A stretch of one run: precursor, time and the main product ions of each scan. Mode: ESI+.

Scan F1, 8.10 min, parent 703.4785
mz | Abund [%]
----- | -----
184.0731 | 20
185.0761 | 2
317.2078 | 1
353.2340 | 1
373.2370 | 1
409.2570 | 1
517.3923 | 1
518.3916 | 1
641.3765 | 1
643.3653 | 1
700.4543 | 2
701.4645 | 13
703.4800 | 100

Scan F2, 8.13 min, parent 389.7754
mz | Abund [%]
----- | -----
86.0987 | 4
107.0845 | 5
125.0003 | 12
184.0733 | 100
185.0767 | 7
290.2100 | 11

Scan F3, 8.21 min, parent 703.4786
mz | Abund [%]
----- | -----
184.0734 | 47
335.2178 | 2
353.2304 | 2
700.4568 | 5
701.4630 | 34
703.4799 | 100

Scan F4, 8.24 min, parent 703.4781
mz | Abund [%]
----- | -----
184.0731 | 52
185.0757 | 4
335.2226 | 3
353.2322 | 11
354.2383 | 3
375.2558 | 3
409.2586 | 11
602.4822 | 4
603.4760 | 3
700.4471 | 9
701.4630 | 66
703.4779 | 100

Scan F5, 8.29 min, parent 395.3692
mz | Abund [%]
----- | -----
81.0701 | 18
95.0863 | 19
105.0711 | 21
107.0865 | 19
131.0860 | 36
133.1013 | 40
135.1164 | 21
145.1014 | 69
147.1157 | 47
157.1020 | 18
159.1172 | 60
184.0740 | 100
199.1482 | 21
395.3698 | 56

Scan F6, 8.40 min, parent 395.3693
mz | Abund [%]
----- | -----
95.0858 | 27
105.0720 | 32
109.1028 | 24
131.0847 | 26
133.1009 | 37
135.1176 | 21
145.1015 | 99
147.1161 | 63
157.1026 | 23
159.1174 | 100
173.1316 | 26
184.0735 | 82
213.1640 | 26
395.3662 | 69

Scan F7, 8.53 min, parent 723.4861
mz | Abund [%]
----- | -----
109.1010 | 8
155.0101 | 11
239.2381 | 13
277.2174 | 26
313.2757 | 17
351.2542 | 10
467.3764 | 99
468.3792 | 29
507.4073 | 100
508.4100 | 36
589.4864 | 62
590.4907 | 25
607.4974 | 27
608.5023 | 11

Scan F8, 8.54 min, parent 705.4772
mz | Abund [%]
----- | -----
184.0735 | 13
277.2155 | 6
467.3742 | 6
507.4052 | 7
589.4849 | 8
607.4951 | 10
608.4970 | 4
702.4679 | 8
703.4790 | 100

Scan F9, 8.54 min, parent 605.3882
mz | Abund [%]
----- | -----
127.1112 | 11
149.1330 | 11
155.0101 | 10
184.0721 | 14
195.1396 | 9
239.2355 | 11
269.1781 | 21
313.2728 | 13
463.3810 | 62
464.3824 | 18
507.4075 | 100
508.4105 | 39
509.4115 | 12
603.3932 | 10

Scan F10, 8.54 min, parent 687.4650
mz | Abund [%]
----- | -----
184.0731 | 49
277.2180 | 7
333.2030 | 6
589.4860 | 19
590.4880 | 8
684.4562 | 8
685.4694 | 100

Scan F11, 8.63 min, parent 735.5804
mz | Abund [%]
----- | -----
121.1007 | 5
146.9816 | 22
184.0736 | 40
378.3016 | 14
379.2836 | 100
380.2878 | 20
494.3974 | 5
529.3959 | 8
551.3735 | 25
555.4078 | 9
634.5138 | 7
675.3696 | 18
676.3782 | 5
733.5195 | 13

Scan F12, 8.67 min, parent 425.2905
mz | Abund [%]
----- | -----
86.0976 | 3
163.0175 | 4
184.0736 | 14
241.1095 | 4
259.1205 | 6
337.2005 | 3
351.1877 | 4
353.2022 | 6
354.2078 | 3
371.2168 | 9
425.2913 | 100

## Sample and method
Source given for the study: food metagenome
MS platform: maXis
Sample: food category: food_source_complex; material: PowerBar; extract: ethanol-water (19:1); method: C18 reverse phase UHPLC, ESI positive, Bruker maXis impact HD; setting: solid material, frozen
Dataset: GFOP - Food - Beverage - Data set 1
Keywords: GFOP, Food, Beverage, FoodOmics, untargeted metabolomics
